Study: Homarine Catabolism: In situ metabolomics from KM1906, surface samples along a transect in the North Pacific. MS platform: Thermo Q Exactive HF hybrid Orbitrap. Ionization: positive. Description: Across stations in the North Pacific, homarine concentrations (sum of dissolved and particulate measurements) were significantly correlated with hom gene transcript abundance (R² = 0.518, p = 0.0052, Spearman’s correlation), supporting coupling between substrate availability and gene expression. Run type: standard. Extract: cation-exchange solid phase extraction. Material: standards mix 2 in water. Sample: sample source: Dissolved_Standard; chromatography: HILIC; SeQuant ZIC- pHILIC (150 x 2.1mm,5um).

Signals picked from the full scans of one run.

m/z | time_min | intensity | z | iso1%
169.123 | 6.41 | 3.2e4 | - | -
123.965 | 6.41 | 2.9e4 | - | -
306.182 | 6.43 | 2.8e4 | - | -
148.112 | 6.43 | 2.7e4 | - | -
222.149 | 6.43 | 2.7e4 | - | -
123.081 | 6.43 | 2.5e4 | - | -
286.213 | 6.44 | 3.2e4 | - | -
215.164 | 6.44 | 3.1e4 | - | -
225.146 | 6.46 | 4.7e4 | - | -
184.108 | 6.46 | 4.1e4 | - | -
251.991 | 6.46 | 3.5e4 | - | -
119.061 | 6.46 | 3.2e4 | - | -
332.280 | 6.46 | 3.2e4 | - | -
224.114 | 6.46 | 2.9e4 | - | -
197.154 | 6.46 | 2.8e4 | - | -
129.103 | 6.46 | 2.8e4 | - | -
77.039 | 6.46 | 2.7e4 | - | -
273.085 | 6.47 | 6.2e4 | - | -
60.058 | 6.47 | 4.8e4 | - | -
198.128 | 6.47 | 2.9e4 | - | -
178.073 | 6.49 | 1.3e5 | - | -
200.055 | 6.49 | 1.3e5 | - | -
175.002 | 6.50 | 1.6e5 | - | -
119.036 | 6.50 | 1.3e5 | - | -
110.035 | 6.50 | 1.3e5 | - | -
183.101 | 6.50 | 8.2e4 | - | -
293.059 | 6.50 | 4.6e4 | - | -
261.110 | 6.50 | 4.2e4 | - | -
83.050 | 6.50 | 4.2e4 | - | -
239.994 | 6.50 | 4.0e4 | - | -
164.079 | 6.50 | 3.8e4 | - | -
261.243 | 6.50 | 3.1e4 | - | -
109.077 | 6.50 | 3.1e4 | - | -
160.025 | 6.50 | 3.1e4 | - | -
111.081 | 6.50 | 3.1e4 | - | -
241.217 | 6.50 | 2.9e4 | - | -
218.104 | 6.50 | 2.8e4 | - | -
180.102 | 6.50 | 2.8e4 | - | -
249.135 | 6.50 | 2.7e4 | - | -
230.917 | 6.50 | 2.7e4 | - | -
181.159 | 6.50 | 2.6e4 | - | -
210.029 | 6.50 | 2.4e4 | - | -
338.145 | 6.52 | 4.9e4 | - | -
136.630 | 6.52 | 4.2e4 | - | -
137.464 | 6.52 | 4.2e4 | - | -
184.058 | 6.52 | 4.1e4 | - | -
243.207 | 6.52 | 3.9e4 | - | -
106.053 | 6.52 | 3.9e4 | - | -
218.212 | 6.52 | 2.9e4 | - | -
202.144 | 6.52 | 2.8e4 | - | -
104.037 | 6.52 | 2.6e4 | - | -
89.108 | 6.53 | 1.3e5 | - | -
228.233 | 6.53 | 4.0e4 | - | -
230.175 | 6.53 | 3.9e4 | - | -
246.243 | 6.53 | 3.4e4 | - | -
231.123 | 6.53 | 3.0e4 | - | -
90.056 | 6.53 | 2.8e4 | - | -
211.097 | 6.53 | 2.8e4 | - | -
366.374 | 6.53 | 2.7e4 | - | -
86.097 | 6.53 | 2.7e4 | - | -
193.159 | 6.55 | 4.4e4 | - | -
158.118 | 6.55 | 2.7e4 | - | -
374.024 | 6.56 | 6.6e4 | - | -
452.140 | 6.56 | 5.3e4 | - | -
213.185 | 6.56 | 2.9e4 | - | -
298.097 | 6.58 | 1.2e5 | - | -
206.139 | 6.58 | 1.1e5 | - | -
98.072 | 6.58 | 1.1e5 | - | -
170.118 | 6.58 | 5.1e4 | - | -
195.099 | 6.58 | 4.1e4 | - | -
356.280 | 6.58 | 3.5e4 | - | -
117.066 | 6.58 | 3.3e4 | - | -
123.117 | 6.58 | 3.3e4 | - | -
125.083 | 6.58 | 3.1e4 | - | -
120.066 | 6.58 | 3.1e4 | - | -
321.118 | 6.58 | 2.8e4 | - | -
536.166 | 6.58 | 2.8e4 | - | -
224.114 | 6.58 | 2.4e4 | - | -
112.096 | 6.58 | 2.4e4 | - | -
466.099 | 6.59 | 8.4e4 | - | -
117.055 | 6.59 | 4.5e4 | - | -
100.040 | 6.59 | 4.0e4 | - | -
188.128 | 6.59 | 4.0e4 | - | -
236.917 | 6.59 | 3.3e4 | - | -
199.170 | 6.62 | 5.7e4 | - | -
139.047 | 6.62 | 3.8e4 | - | -
239.149 | 6.62 | 3.0e4 | - | -
188.176 | 6.62 | 3.0e4 | - | -
115.076 | 6.62 | 2.8e4 | - | -
89.071 | 6.64 | 4.8e4 | - | -
207.088 | 6.64 | 3.2e4 | - | -
204.123 | 6.64 | 2.9e4 | - | -
232.191 | 6.64 | 2.4e4 | - | -
306.119 | 6.65 | 1.9e5 | - | -
166.123 | 6.65 | 1.6e5 | - | -
173.129 | 6.65 | 1.5e5 | - | -
252.109 | 6.65 | 1.5e5 | - | -
204.087 | 6.65 | 9.8e4 | - | -
161.096 | 6.65 | 7.3e4 | - | -
191.111 | 6.65 | 5.0e4 | - | -
